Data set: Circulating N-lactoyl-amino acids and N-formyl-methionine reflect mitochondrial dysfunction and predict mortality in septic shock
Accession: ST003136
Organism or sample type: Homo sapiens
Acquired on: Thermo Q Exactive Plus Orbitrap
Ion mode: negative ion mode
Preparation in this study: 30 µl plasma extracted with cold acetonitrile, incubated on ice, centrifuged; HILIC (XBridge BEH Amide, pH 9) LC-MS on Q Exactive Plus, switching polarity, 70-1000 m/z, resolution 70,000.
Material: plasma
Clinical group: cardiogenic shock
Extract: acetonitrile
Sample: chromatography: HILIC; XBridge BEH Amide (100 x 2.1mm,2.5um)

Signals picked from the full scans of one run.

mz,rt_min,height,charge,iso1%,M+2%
135.027,6.33,2.8e5,-,-,-
78.265,6.33,2.2e5,-,-,-
231.099,6.33,2.0e5,-,-,-
539.033,6.33,2.0e5,1,26,-
457.031,6.33,1.8e5,1,31,-
733.051,6.33,1.6e5,-,-,-
775.061,6.33,1.4e5,-,-,-
110.009,6.33,1.2e5,-,-,-
160.061,6.33,1.1e5,-,-,-
293.176,6.33,1.1e5,-,-,-
268.055,6.33,9.8e4,-,-,-
152.046,6.33,9.5e4,-,-,-
391.001,6.33,8.9e4,-,-,-
621.037,6.33,8.6e4,-,-,-
112.040,6.33,7.9e4,-,-,-
228.024,6.33,7.5e4,-,-,-
143.108,6.33,6.6e4,-,-,-
357.030,6.33,6.5e4,-,-,-
515.014,6.33,5.6e4,-,-,-
84.009,6.33,5.0e4,-,-,-
148.040,6.33,4.3e4,-,-,-
213.078,6.33,3.5e4,-,-,-
94.030,6.33,2.8e4,-,-,-
132.030,6.35,6.0e5,-,-,-
247.094,6.35,3.8e5,-,-,-
342.000,6.35,2.6e5,-,-,-
201.026,6.35,2.3e5,-,-,-
174.041,6.35,1.6e5,-,-,-
203.068,6.35,1.6e5,-,-,-
128.035,6.35,1.5e5,-,-,-
175.072,6.35,1.2e5,-,-,-
88.988,6.35,1.2e5,-,-,-
153.999,6.35,1.1e5,-,-,-
191.020,6.35,9.3e4,-,-,-
112.986,6.35,9.3e4,-,-,-
102.056,6.35,8.8e4,-,-,-
256.055,6.35,8.6e4,-,-,-
523.002,6.35,8.4e4,-,-,-
109.041,6.35,7.9e4,-,-,-
92.044,6.35,6.2e4,-,-,-
114.980,6.35,5.6e4,-,-,-
312.823,6.35,2.9e4,-,-,-
166.984,6.37,2.7e5,-,-,-
227.005,6.37,8.0e4,-,-,-
99.020,6.37,7.8e4,-,-,-
197.093,6.37,7.7e4,-,-,-
562.994,6.37,4.7e4,-,-,-
88.004,6.37,3.6e4,-,-,-
769.011,6.37,3.6e4,-,-,-
727.002,6.37,3.3e4,-,-,-
107.046,6.39,7.2e5,-,-,-
195.051,6.39,7.1e5,-,-,-
165.040,6.39,3.5e5,-,-,-
396.115,6.39,2.2e5,-,-,-
111.009,6.39,1.5e5,-,-,-
126.017,6.39,1.3e5,-,-,-
96.009,6.39,1.2e5,-,-,-
605.005,6.39,8.1e4,-,-,-
93.046,6.39,5.2e4,-,-,-
149.045,6.39,4.9e4,-,-,-
125.036,6.39,2.9e4,-,-,-
135.030,6.41,5.6e5,-,-,-
193.035,6.41,3.6e5,1,8,-
104.036,6.41,3.0e5,-,-,-
114.933,6.41,2.2e5,-,-,-
450.980,6.41,1.7e5,-,-,-
191.056,6.41,1.3e5,-,-,-
155.046,6.41,1.2e5,-,-,-
134.919,6.41,1.2e5,-,-,-
216.922,6.41,1.1e5,-,-,-
310.935,6.41,1.0e5,-,-,-
140.963,6.41,6.2e4,-,-,-
556.944,6.41,5.9e4,-,-,-
122.968,6.41,4.2e4,-,-,-
94.005,6.41,3.9e4,-,-,-
108.007,6.41,3.2e4,-,-,-
229.966,6.41,3.1e4,-,-,-
368.977,6.43,2.4e5,1,16,-
72.993,6.43,1.0e5,-,-,-
127.948,6.43,9.2e4,-,-,-
126.905,6.43,7.2e4,-,-,-
228.932,6.43,5.6e4,-,-,-
95.980,6.43,5.0e4,-,-,-
376.907,6.43,4.9e4,-,-,-
638.948,6.43,3.2e4,-,-,-
77.016,6.43,3.1e4,-,-,-
89.043,6.43,3.0e4,-,-,-
107.046,6.45,5.9e5,-,-,-
255.060,6.45,4.8e5,1,9,-
255.048,6.45,2.3e5,1,15,-
508.219,6.45,1.8e5,-,-,-
277.042,6.45,1.5e5,-,-,-
112.052,6.45,1.3e5,-,-,-
178.072,6.45,1.1e5,-,-,-
352.146,6.45,1.0e5,-,-,-
474.941,6.45,8.5e4,-,-,-
115.040,6.45,8.5e4,-,-,-
540.913,6.45,8.2e4,-,-,-
123.048,6.45,8.0e4,-,-,-
359.045,6.45,7.9e4,-,-,-
499.219,6.45,7.6e4,-,-,-
171.041,6.45,5.7e4,-,-,-
165.019,6.45,3.7e4,-,-,-
399.038,6.45,3.5e4,-,-,-
415.142,6.45,3.1e4,-,-,-
353.149,6.47,8.1e5,-,-,-
185.076,6.47,5.2e5,-,-,-
416.145,6.47,2.8e5,-,-,-
413.171,6.47,2.8e5,-,-,-
105.038,6.47,2.7e5,-,-,-
229.094,6.47,2.6e5,-,-,-
389.126,6.47,1.9e5,-,-,-
118.041,6.47,1.6e5,-,-,-
285.990,6.47,1.5e5,-,-,-
335.139,6.47,1.2e5,-,-,-
392.938,6.47,1.0e5,-,-,-
435.153,6.47,9.7e4,-,-,-
90.019,6.47,9.2e4,-,-,-
598.955,6.47,6.1e4,-,-,-
391.123,6.47,5.4e4,-,-,-
458.910,6.47,5.3e4,-,-,-
404.105,6.47,4.4e4,-,-,-
412.168,6.47,4.0e4,-,-,-
101.981,6.47,4.0e4,-,-,-
184.073,6.47,3.9e4,-,-,-
614.987,6.47,3.5e4,-,-,-
288.998,6.47,3.4e4,-,-,-
123.902,6.47,2.9e4,-,-,-
95.025,6.49,1.3e5,-,-,-
149.055,6.49,6.2e4,-,-,-
450.923,6.49,3.0e4,-,-,-
646.877,6.49,3.0e4,-,-,-
344.006,6.51,4.0e5,-,-,-
141.012,6.51,3.4e5,-,-,-
365.988,6.51,7.1e4,-,-,-
384.951,6.51,4.1e4,-,-,-
622.916,6.51,3.9e4,-,-,-
158.970,6.51,2.8e4,-,-,-
268.086,6.51,2.8e4,-,-,-
296.038,6.53,5.9e5,1,6,9
274.105,6.53,3.5e5,-,-,-
318.020,6.53,6.2e4,-,-,-
102.020,6.53,3.0e4,-,-,-
158.912,6.53,2.9e4,-,-,-
98.956,6.55,5.7e5,-,-,-
178.963,6.55,3.1e5,-,-,-
236.078,6.55,1.4e5,-,-,-
97.960,6.55,1.1e5,-,-,-
98.965,6.55,8.8e4,-,-,-
321.130,6.55,7.7e4,-,-,-
632.205,6.55,6.1e4,-,-,-
224.906,6.55,5.2e4,-,-,-
298.922,6.55,4.1e4,-,-,-
494.877,6.55,3.4e4,-,-,-
200.945,6.57,8.2e5,-,-,-
194.906,6.57,6.8e5,-,-,-
227.104,6.57,3.0e5,-,-,-
282.948,6.57,2.7e5,-,-,-
216.909,6.57,2.5e5,-,-,-
260.873,6.57,2.3e5,-,-,-
240.938,6.57,2.1e5,-,-,-
322.941,6.57,1.9e5,-,-,-
238.892,6.57,1.7e5,-,-,-
342.877,6.57,1.3e5,-,-,-
306.910,6.57,1.2e5,-,-,-
388.913,6.57,8.9e4,-,-,-
404.944,6.57,7.5e4,-,-,-
364.951,6.57,6.7e4,-,-,-
424.880,6.57,6.3e4,-,-,-
120.938,6.57,6.0e4,-,-,-
382.869,6.57,6.0e4,-,-,-
346.902,6.57,5.4e4,-,-,-
470.916,6.57,5.3e4,-,-,-
476.966,6.57,5.1e4,-,-,-
433.002,6.57,4.7e4,-,-,-
486.947,6.57,4.0e4,-,-,-
446.954,6.57,3.9e4,-,-,-
240.871,6.57,3.6e4,-,-,-
104.044,6.57,3.5e4,-,-,-
216.919,6.57,3.3e4,-,-,-
202.941,6.57,3.3e4,-,-,-
114.936,6.57,3.2e4,-,-,-
260.966,6.57,3.0e4,-,-,-
134.916,6.57,2.9e4,-,-,-
154.947,6.59,2.0e5,-,-,-
307.115,6.59,1.7e5,-,-,-
130.087,6.59,6.0e4,-,-,-
428.905,6.59,4.8e4,-,-,-
236.953,6.59,4.5e4,-,-,-
156.998,6.59,4.4e4,-,-,-
100.004,6.59,4.4e4,-,-,-
259.094,6.59,3.4e4,-,-,-
552.919,6.59,3.4e4,-,-,-
264.899,6.59,3.3e4,-,-,-
173.957,6.61,1.4e5,-,-,-
147.041,6.61,1.4e5,-,-,-
232.979,6.61,1.1e5,-,-,-
174.955,6.61,1.1e5,-,-,-
232.925,6.61,7.9e4,-,-,-
143.915,6.61,7.4e4,-,-,-
272.883,6.61,6.1e4,-,-,-
110.036,6.61,3.7e4,-,-,-
466.954,6.61,3.1e4,-,-,-
156.005,6.61,3.0e4,-,-,-
98.949,6.64,3.6e4,-,-,-
129.019,6.66,5.9e5,-,-,-
175.025,6.66,1.2e5,-,-,-
156.001,6.66,6.7e4,-,-,-
112.937,6.68,5.7e5,-,-,-
405.028,6.68,4.8e5,-,-,-
347.004,6.68,4.4e5,-,-,-
114.056,6.69,4.3e5,-,-,-
935.194,6.69,4.3e5,-,-,-
348.999,6.69,2.1e5,-,-,-
123.545,6.69,2.0e5,-,-,-
292.101,6.71,6.2e5,-,-,-
157.098,6.71,5.3e5,-,-,-
215.067,6.71,5.3e5,-,-,-
168.006,6.71,4.5e5,-,-,-
77.298,6.71,3.8e5,-,-,-
86.025,6.71,3.8e5,-,-,-
311.019,6.71,3.2e5,-,-,-
625.114,6.71,2.9e5,-,-,-
73.023,6.71,2.6e5,-,-,-
88.039,6.71,2.5e5,-,-,-
101.048,6.71,2.4e5,-,-,-
255.233,6.71,2.3e5,-,-,-
86.024,6.71,2.2e5,-,-,-
244.001,6.71,2.2e5,-,-,-
203.067,6.71,2.1e5,-,-,-
201.088,6.71,1.8e5,-,-,-
283.265,6.71,1.6e5,-,-,-
189.088,6.71,1.6e5,-,-,-
100.041,6.71,1.4e5,-,-,-
171.078,6.71,1.2e5,-,-,-
681.050,6.73,7.4e5,-,-,-
203.104,6.73,7.0e5,-,-,-
82.259,6.73,5.1e5,-,-,-
288.392,6.73,4.8e5,-,-,-
293.813,6.73,4.7e5,-,-,-
505.040,6.73,4.1e5,-,-,-
337.021,6.73,3.9e5,-,-,-
366.986,6.73,3.1e5,-,-,-
73.232,6.73,3.1e5,-,-,-
129.092,6.73,1.2e5,-,-,-
96.962,6.73,8.3e4,-,-,-
369.060,6.75,4.7e5,-,-,-
348.105,6.77,2.0e5,-,-,-
205.035,6.79,4.5e5,-,-,-
143.021,6.79,1.4e5,-,-,-
957.176,6.79,1.2e5,1,30,-
158.989,6.79,5.0e4,-,-,-
143.035,6.79,4.0e4,-,-,-
307.079,6.81,2.1e5,-,-,-
627.139,6.81,1.9e5,1,25,-
272.072,6.81,1.2e5,-,-,-
237.007,6.81,1.1e5,-,-,-
137.036,6.81,1.0e5,-,-,-
606.161,6.81,9.3e4,-,-,-
127.001,6.81,7.8e4,-,-,-
331.079,6.81,5.3e4,-,-,-
227.087,6.81,5.2e4,-,-,-
106.059,6.81,5.0e4,-,-,-
979.157,6.81,4.5e4,-,-,-
919.229,6.81,4.4e4,-,-,-
645.109,6.81,4.3e4,-,-,-
142.023,6.81,3.1e4,-,-,-
160.911,6.81,2.9e4,-,-,-
83.025,6.83,7.9e5,-,-,-
103.040,6.83,4.7e5,-,-,-
87.009,6.83,2.9e5,-,-,-
88.988,6.83,2.3e5,-,-,-
649.121,6.83,9.2e4,-,-,-
290.924,6.83,7.9e4,-,-,-
130.087,6.83,6.6e4,-,-,-
219.015,6.83,5.0e4,-,-,-
80.012,6.83,4.3e4,-,-,-
171.139,6.83,4.1e4,-,-,-
411.033,6.83,4.0e4,-,-,-
74.033,6.83,3.7e4,-,-,-
157.994,6.83,3.5e4,-,-,-
158.912,6.83,3.2e4,-,-,-
190.036,6.85,2.8e5,-,-,-
100.986,6.85,2.7e5,-,-,-
305.063,6.85,2.4e5,-,-,-
665.085,6.85,2.0e5,-,-,-
671.103,6.85,7.5e4,-,-,-
141.072,6.85,4.4e4,-,-,-
206.039,6.85,3.7e4,-,-,-
256.236,6.85,3.3e4,-,-,-
334.125,6.85,3.2e4,-,-,-
123.048,6.85,3.0e4,-,-,-
167.066,6.87,2.1e5,-,-,-
687.068,6.87,1.6e5,1,22,-
135.027,6.87,1.6e5,-,-,-
703.033,6.87,1.2e5,-,-,-
709.050,6.87,1.1e5,1,22,-
261.073,6.87,8.5e4,-,-,-
141.022,6.87,8.3e4,-,-,-
221.067,6.87,7.9e4,-,-,-
209.030,6.87,7.9e4,-,-,-
143.108,6.87,6.6e4,-,-,-
519.040,6.87,6.4e4,-,-,-
236.024,6.87,4.9e4,-,-,-
522.047,6.87,4.1e4,-,-,-
533.039,6.87,4.0e4,-,-,-
695.052,6.87,3.7e4,-,-,-
368.985,6.87,3.3e4,-,-,-
227.202,6.87,3.0e4,-,-,-
235.046,6.87,2.9e4,-,-,-
335.048,6.89,6.8e5,1,10,5
449.153,6.89,6.3e5,1,17,-
433.015,6.89,3.9e5,-,-,-
294.994,6.89,2.2e5,-,-,-
515.018,6.89,9.7e4,-,-,-
224.073,6.89,8.9e4,-,-,-
131.035,6.89,7.6e4,-,-,-
166.015,6.89,7.6e4,-,-,-
725.016,6.89,5.8e4,-,-,-
541.023,6.89,5.6e4,-,-,-
530.032,6.89,4.9e4,-,-,-
538.980,6.89,4.4e4,-,-,-
706.042,6.89,3.8e4,-,-,-
160.025,6.89,2.8e4,-,-,-
87.009,6.91,3.4e5,-,-,-
85.030,6.91,2.4e5,-,-,-
91.030,6.91,2.3e5,-,-,-
250.987,6.91,7.5e4,-,-,-
473.008,6.91,6.9e4,-,-,-
116.072,6.91,6.8e4,-,-,-
293.998,6.91,5.4e4,-,-,-
357.029,6.93,4.0e5,1,12,-
129.019,6.93,4.0e5,1,6,-
147.030,6.93,2.8e5,-,-,-
143.916,6.93,1.3e5,-,-,-
190.930,6.93,9.9e4,-,-,-
392.131,6.93,6.5e4,-,-,-
190.990,6.93,4.8e4,-,-,-
300.004,6.93,4.0e4,-,-,-
236.988,6.93,4.0e4,-,-,-
191.038,6.93,3.7e4,-,-,-
747.005,6.93,3.4e4,-,-,-
342.000,6.95,7.0e5,1,12,-
117.016,6.95,1.2e5,-,-,-
122.025,6.95,7.9e4,-,-,-
731.031,6.95,7.7e4,1,29,-
335.036,6.95,6.8e4,-,-,-
247.057,6.95,5.4e4,-,-,-
693.085,6.95,4.0e4,-,-,-
138.037,6.95,3.7e4,-,-,-
465.991,6.95,3.3e4,-,-,-
240.007,6.95,3.2e4,-,-,-
544.030,6.95,3.1e4,-,-,-
737.048,6.95,2.9e4,-,-,-
96.960,6.97,2.7e5,-,-,-
296.038,6.97,2.2e5,1,8,-
521.036,6.97,7.2e4,-,-,-
141.023,6.97,6.6e4,-,-,-
503.162,6.97,5.2e4,-,-,-
177.040,6.97,4.9e4,-,-,-
99.926,6.97,4.7e4,-,-,-
555.010,6.97,4.4e4,-,-,-
293.135,6.97,4.1e4,-,-,-
299.156,6.97,3.5e4,-,-,-
439.033,6.99,2.0e5,1,16,-
115.004,6.99,1.5e5,-,-,-
174.041,6.99,1.1e5,-,-,-
145.014,6.99,8.8e4,-,-,-
152.047,6.99,4.4e4,-,-,-
141.012,7.01,6.0e4,-,-,-
530.992,7.01,3.0e4,-,-,-
127.051,7.01,3.0e4,-,-,-
100.986,7.03,2.9e5,-,-,-
203.068,7.03,1.3e5,-,-,-
191.056,7.03,7.8e4,-,-,-
253.032,7.03,6.6e4,-,-,-
373.003,7.05,1.0e5,-,-,-
307.151,7.05,1.0e5,-,-,-
313.172,7.05,8.5e4,-,-,-
190.932,7.05,3.7e4,-,-,-
537.010,7.05,3.5e4,-,-,-
94.981,7.07,5.4e5,-,-,-
126.905,7.07,3.9e4,-,-,-
417.038,7.07,2.9e4,-,-,-
195.051,7.09,2.9e5,1,7,-
165.040,7.09,1.7e5,-,-,-
260.999,7.09,1.2e5,-,-,-
144.976,7.09,5.6e4,-,-,-
164.978,7.09,5.3e4,-,-,-
175.072,7.09,4.8e4,-,-,-
103.004,7.09,4.8e4,-,-,-
300.991,7.09,3.9e4,-,-,-
151.984,7.09,3.1e4,-,-,-
315.023,7.09,3.0e4,-,-,-
154.062,7.11,5.2e5,-,-,-
135.030,7.11,3.6e5,-,-,-
146.046,7.11,2.1e5,-,-,-
120.012,7.11,1.5e5,-,-,-
320.062,7.11,1.2e5,-,-,-
213.002,7.11,5.7e4,-,-,-
